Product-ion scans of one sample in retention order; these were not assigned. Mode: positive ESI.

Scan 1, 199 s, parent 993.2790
strong (>30%): 301.0702 302.0738
medium (5-30%): 107.9606 234.9722 356.9070 463.1235 668.7502 738.9574 771.9481 795.6796 831.1783 831.2238 834.6652 862.0675

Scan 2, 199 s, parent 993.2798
strong (>30%): 301.0698
medium (5-30%): 171.0951 211.0250 300.2866 302.0762 463.1225 722.8740 831.2308 832.2277
weak (<5%): 202.0610 301.2013 303.0902 467.8943 834.2397

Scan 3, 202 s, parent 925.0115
strong (>30%): 922.0089 923.0100
medium (5-30%): 677.9799 789.9861
weak (<5%): 321.9286 341.9302 431.9434 433.9474 543.9499 565.9682 657.9634 678.9794 790.9879 792.0018

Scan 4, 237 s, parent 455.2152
strong (>30%): 293.1646 455.2169
medium (5-30%): 181.0742 182.0860 183.0930 190.0236 219.0895 220.0973 275.1482 276.1538 294.1758 295.2079 363.2783 392.9455

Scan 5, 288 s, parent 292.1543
strong (>30%): 292.1568
medium (5-30%): 115.1128 146.9620 168.0859 182.0853 208.0977 210.9470 236.1256 247.0788 247.1263 249.1360 251.1544 262.1489 263.1101

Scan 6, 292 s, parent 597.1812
strong (>30%): 175.0395 207.0635
medium (5-30%): 96.8997 119.0467 147.0428 151.0399 208.0682 209.0866 219.0581 281.0826 318.9440 351.1186 369.1057 413.0819

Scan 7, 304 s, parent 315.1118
strong (>30%): 300.0895 315.1115
medium (5-30%): 140.0480 142.0689 144.0793 145.0884 253.0936 254.0908 256.0987 269.1035 270.1147 286.0682 301.0891 313.0948

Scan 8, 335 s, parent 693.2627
strong (>30%): 177.0544
medium (5-30%): 137.0625 144.0827 145.0279 178.0558 189.0510 195.0750 250.0907 268.0891 274.1222 276.1228 321.0996 326.1491 342.1134

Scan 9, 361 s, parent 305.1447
strong (>30%): 144.0808
medium (5-30%): 103.0583 116.0691 125.0227 145.0618 170.1044 176.0533 208.0774 224.0871 248.1329 249.1466 284.1472 289.1377 296.1217

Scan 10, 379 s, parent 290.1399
strong (>30%): 144.0803 290.1404
medium (5-30%): 138.0297 153.0042 171.9318 208.0001 222.1049 238.2634 254.1353 257.1084 262.1102 265.1163 273.1019 274.1295

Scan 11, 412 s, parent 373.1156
strong (>30%): 269.1064 313.0966 314.0983
medium (5-30%): 110.9299 202.0839 243.0878 249.9332 256.0983 257.1107 289.1045 298.0734 312.0226 314.0403 331.0967

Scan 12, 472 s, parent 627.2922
strong (>30%): 251.1160 345.1591 346.1583
medium (5-30%): 148.1054 224.1281 252.1225 301.1340 316.1581 327.1429 329.1350 347.1593 410.8721 484.2439 524.2913

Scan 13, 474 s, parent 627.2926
strong (>30%): 251.1160 345.1588
medium (5-30%): 221.1022 247.1121 252.1192 316.1561 329.1281 346.1606 347.1658 577.2524
weak (<5%): 160.8070 315.1406 327.1486 335.1279

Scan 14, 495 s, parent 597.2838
strong (>30%): 199.0870
medium (5-30%): 144.0777 154.0670 170.0969 171.0920 181.8522 200.0866 287.1588 301.1665 339.1926 347.1674 355.1832 395.1846 398.1908

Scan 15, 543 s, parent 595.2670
strong (>30%): 595.2684
medium (5-30%): 122.0015 251.7677 299.1187 315.1628 318.1698 392.1414 395.4671 396.1639 405.1195 410.1929 512.7529 531.2245 538.2375

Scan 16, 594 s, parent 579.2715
strong (>30%): 313.1345 314.1336 315.1429
medium (5-30%): 140.9920 185.1039 219.0837 273.0262 274.8017 280.8861 313.8922 316.1527 408.7775 539.2542 543.2642

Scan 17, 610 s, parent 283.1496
strong (>30%): 144.0813 170.0961 283.1517
medium (5-30%): 143.0789 145.0794 155.0868 158.1013 168.0816 182.0879 194.0923 197.1075 208.1008 249.1267 259.1382

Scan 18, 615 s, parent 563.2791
strong (>30%): 378.1914 563.2780
medium (5-30%): 220.1012 242.9097 337.1693 362.1189 362.1659 364.1773 365.1759 379.2030 381.1971 396.2144 406.1833 533.2692

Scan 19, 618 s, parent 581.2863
strong (>30%): 581.2874
medium (5-30%): 155.0781 160.0710 170.0998 198.1113 249.1407 265.1235 303.1632 353.1902 354.2125 376.2216 397.1977 445.1240 506.2432

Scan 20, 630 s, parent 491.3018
strong (>30%): 219.1740
medium (5-30%): 119.0886 158.9617 163.1020 171.1030 190.8477 203.1447 220.1773 271.1264 272.1231 273.1393 273.8389 280.9326 350.9648

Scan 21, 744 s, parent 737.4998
strong (>30%): 737.4980
medium (5-30%): 142.9459 158.9661 226.9510 227.9473 271.1184 336.9166 393.1942 400.8002 481.2702 626.2239 629.3807 652.4268 718.6046

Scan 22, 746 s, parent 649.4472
strong (>30%): 649.4496
medium (5-30%): 242.9686 255.2981 380.1503 574.6611
weak (<5%): 108.1137 311.2423 320.8736 390.1967 415.8050 418.3251 502.5509 525.2719 646.5687

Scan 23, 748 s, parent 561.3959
strong (>30%): 561.3952
medium (5-30%): 146.9742 208.7675 252.8713 288.9134 291.0130 303.2016 341.1315 379.0415 390.2482 391.2160 391.8580 535.4365 550.2964

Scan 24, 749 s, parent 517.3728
strong (>30%): 517.3699
medium (5-30%): 125.0920 129.9851 225.8041 308.8944 312.8458 352.8954 353.9618 371.1587 386.6667 388.0142 389.4347 446.3430 503.0378

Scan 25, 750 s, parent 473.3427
strong (>30%): 473.3432
medium (5-30%): 176.9581 228.1730 239.0169 251.0485 266.1408 282.6869 287.2631 307.1234 367.1776 387.1755 405.1638 413.2604 471.2633

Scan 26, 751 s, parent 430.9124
strong (>30%): 429.3190
medium (5-30%): 108.8539 149.0177 170.9599 173.9080 178.1568 179.0000 198.1114 203.1009 311.3060 312.2987 370.0359 421.7232 428.6508

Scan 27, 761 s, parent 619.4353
strong (>30%): 619.4392
weak (<5%): 177.0878 250.1723 263.8727 265.1870 337.1909 340.9034 348.9877 351.3340 374.1053 477.2707 509.1986 536.4105 583.8969

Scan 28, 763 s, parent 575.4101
strong (>30%): 575.4098
medium (5-30%): 158.9670 209.1473 311.1161 337.0486 371.1661 375.1996 482.3194 507.7000 539.0230 540.8499 572.3450 573.3571 573.5308

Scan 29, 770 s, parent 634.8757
strong (>30%): 158.9639 226.9501
medium (5-30%): 203.1776 227.9627 275.1649 335.2898 362.9220 366.8880 378.3522 406.9006 429.1127 430.9163 513.2358 542.8887

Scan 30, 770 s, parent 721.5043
strong (>30%): 721.5065
medium (5-30%): 145.1006 158.9644 200.9525 226.9501 241.0491 242.9292 380.8146 430.9122 571.4077 718.3726 718.4512 719.3104 719.9297

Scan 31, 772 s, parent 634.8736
strong (>30%): 158.9652 226.9511 525.1642
medium (5-30%): 294.9354 337.0223 362.9223 392.2681 430.9163 463.9129 466.3124 469.1162 501.3268 581.2457 582.2426

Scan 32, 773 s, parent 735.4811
strong (>30%): 733.5396 735.4876
medium (5-30%): 158.9634 200.9455 226.9504 254.7486 268.0081 430.9124 515.2671 594.8420 651.3815 690.4811 732.3891 733.6447

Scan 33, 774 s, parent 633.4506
strong (>30%): 158.9641 226.9520 633.4557
medium (5-30%): 112.8648 227.9531 291.8966 294.1418 337.0284 437.2860 469.1083 525.1814 581.2493 599.3707 599.8961

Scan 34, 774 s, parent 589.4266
strong (>30%): 589.4257
medium (5-30%): 587.5402
weak (<5%): 123.8398 131.0653 184.8932 226.9362 261.2214 309.3460 343.2119 353.3557 402.3087 411.3653 477.4496 555.8622

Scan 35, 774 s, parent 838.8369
strong (>30%): 158.9634 226.9516 362.9239
medium (5-30%): 159.9731 200.9581 240.9071 294.9417 427.8686 430.9104 431.9251 469.1920 530.7195 530.9075 571.1367

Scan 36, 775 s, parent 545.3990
strong (>30%): 545.4009
weak (<5%): 134.9999 142.9366 266.8168 323.7003 329.2457 339.1633 371.1665 434.3525 458.0541 483.5575 483.6626 489.3961 534.7690

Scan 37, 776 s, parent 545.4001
strong (>30%): 545.4000
weak (<5%): 155.1439 193.0124 209.0465 316.1566 337.2350 400.3387 409.5021 444.5114 485.3840 489.5763 497.7174 498.2815 534.5823

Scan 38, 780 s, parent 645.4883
strong (>30%): 645.4883
medium (5-30%): 129.0427 153.0042 226.9557 265.9554 285.2658 320.8948 330.8867 371.1623 372.1724 440.1909 610.8544 610.8987 643.8989

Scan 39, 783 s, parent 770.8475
strong (>30%): 226.9517 362.9217
medium (5-30%): 158.9642 159.9629 223.0282 227.9521 253.0612 294.9435 340.6611 352.8393 379.9255 430.9144 439.2160 767.1454

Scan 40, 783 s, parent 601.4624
strong (>30%): 601.4619
medium (5-30%): 137.0938 157.0836 158.9619 164.8658 164.9859 197.0119 226.9487 227.1340 227.9566 265.9688 280.2593 379.8557 465.2338

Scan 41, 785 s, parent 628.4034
strong (>30%): 628.4087
medium (5-30%): 119.8891 158.9648 209.1296 216.9218 253.1019 265.9748 295.1079 388.8725 413.7818 435.2520 560.5538 625.6238 626.4241

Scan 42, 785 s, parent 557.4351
strong (>30%): 557.4339
medium (5-30%): 158.9698 216.9244 226.9446 269.8679 301.2080 303.9292 347.6574 385.2661 387.1866 393.3203 419.3552 504.1043 555.4285

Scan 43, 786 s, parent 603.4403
strong (>30%): 603.4453
medium (5-30%): 166.0947 213.0016 301.2118 393.2062 435.2359 600.5145 601.4643 601.5702
weak (<5%): 158.9710 164.9858 226.0403 399.2043 488.1413

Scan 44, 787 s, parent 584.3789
strong (>30%): 584.3778
medium (5-30%): 134.9997 205.0855 242.9344 254.2529 262.1876 282.2753 439.2938 451.3224 462.9909 507.7041 515.4153 517.3828 581.3544

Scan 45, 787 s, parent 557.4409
strong (>30%): 114.0986 158.9574 165.1674 226.9499 301.2084 488.3216 525.3312 557.4402
medium (5-30%): 186.0880 225.0270 230.9926 273.1543 302.2178 417.2552

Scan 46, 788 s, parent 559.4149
strong (>30%): 559.4175
medium (5-30%): 150.9774 155.0941 301.2094 302.2211 324.2191 377.1407 422.7861 431.3495 444.4521 486.2871 525.3266 543.2495 557.4409

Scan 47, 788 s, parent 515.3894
strong (>30%): 515.3906
medium (5-30%): 446.5105 513.4103
weak (<5%): 107.0917 122.0937 128.9535 133.0595 239.0997 379.3278 383.7286 411.2635 416.3894 504.8645 512.8381

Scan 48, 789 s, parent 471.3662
strong (>30%): 469.3876 471.3639
medium (5-30%): 116.0607 129.9905
weak (<5%): 122.0959 152.9919 200.9422 228.7684 272.9075 288.0323 373.1662 403.2985 452.8625 468.8118

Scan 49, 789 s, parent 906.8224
strong (>30%): 226.9507 362.9240
medium (5-30%): 136.8793 158.9644 260.1578 265.9511 294.9406 301.2067 364.9419 370.1963 430.9093 431.9243 503.2067 873.5651

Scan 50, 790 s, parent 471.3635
strong (>30%): 471.3639
medium (5-30%): 469.3884
weak (<5%): 116.9953 118.0612 129.9889 139.0042 143.0435 173.1187 197.9627 238.1589 348.8759 404.2304 410.2672 422.6593

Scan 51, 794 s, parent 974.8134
strong (>30%): 158.9637 226.9521 362.9289 430.9130
medium (5-30%): 230.9260 265.9850 301.2049 363.9221 420.8813 523.3486 566.8828 580.3433 615.5836 618.5379

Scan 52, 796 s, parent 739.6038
strong (>30%): 381.2975
medium (5-30%): 158.9638 226.9531 265.9623 382.2983 383.2950 385.2364
weak (<5%): 175.9585 199.9559 227.9684 315.2403 320.3282 698.7361 703.4106

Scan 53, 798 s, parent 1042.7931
strong (>30%): 226.9496 362.9249
medium (5-30%): 158.9642 162.9796 227.9528 401.9330 429.9856 430.9132 498.8987 566.8851 571.1724 634.8788 686.4778 773.8664

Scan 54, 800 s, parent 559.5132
strong (>30%): 559.5153
medium (5-30%): 135.0363 158.9670 197.1928 204.1823 244.2010 281.3045 330.6976 352.9090 353.2718 385.1833 517.0643 557.4097 557.4519

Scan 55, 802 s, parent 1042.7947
strong (>30%): 226.9498 362.9288
medium (5-30%): 158.9645 227.9550 294.9370 337.8083 363.9306 430.9164 487.2659 493.2614 498.9044 566.8823 634.8661 770.8637

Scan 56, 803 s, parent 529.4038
strong (>30%): 529.4058
medium (5-30%): 116.9952 162.9340 172.0517 226.9470 227.2804 326.8870 345.1419 386.0084 439.2095 487.2789 489.8701 509.3234 526.5215

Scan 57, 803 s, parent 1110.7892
strong (>30%): 158.9657 226.9500 362.9254 430.9094
medium (5-30%): 228.9446 294.9411 363.9297 432.9062 437.1866 498.9072 499.9139 502.8847 566.8863 634.8732

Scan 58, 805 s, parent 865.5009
strong (>30%): 519.2918 797.5152 798.5161
medium (5-30%): 243.0766 299.0716 335.2556 336.2456 520.2883 521.2947 559.2828 799.5242 800.5300
weak (<5%): 241.0640 252.8783

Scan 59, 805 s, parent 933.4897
strong (>30%): 519.2890 797.5118 798.5204
medium (5-30%): 105.0683 109.0261 226.9532 228.9549 259.0842 453.1334 520.2955 799.5151 800.5040 800.6159 931.2211

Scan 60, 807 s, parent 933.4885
strong (>30%): 797.5127 798.5121
medium (5-30%): 226.9546 335.2620 519.2921 520.2929 521.2971 797.4061 799.5131 800.5043
weak (<5%): 101.0257 233.2331 797.6260 820.5054

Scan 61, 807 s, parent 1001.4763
strong (>30%): 519.2900 797.5104 798.5208
medium (5-30%): 226.9496 259.0790 294.9295 300.7142 323.1915 362.9136 520.2965 559.2997 799.5294 819.4767 821.5038

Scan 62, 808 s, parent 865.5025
strong (>30%): 243.0818 519.2919 520.2919 797.5173 798.5210
medium (5-30%): 99.0489 107.0875 226.9541 261.2224 323.1967 336.2649 497.2990 559.2789 799.5110

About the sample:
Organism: Psychotria hoffmannseggiana
Acquired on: impact
Preparation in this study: Plant extracts analysed at 10x, 20x or 100x dilution by LC-MS/MS on a Bruker impact QTOF.
Sample: material: plant extract; dose: 100x dilution
Study: Psychotria Plant Extracts
Accession: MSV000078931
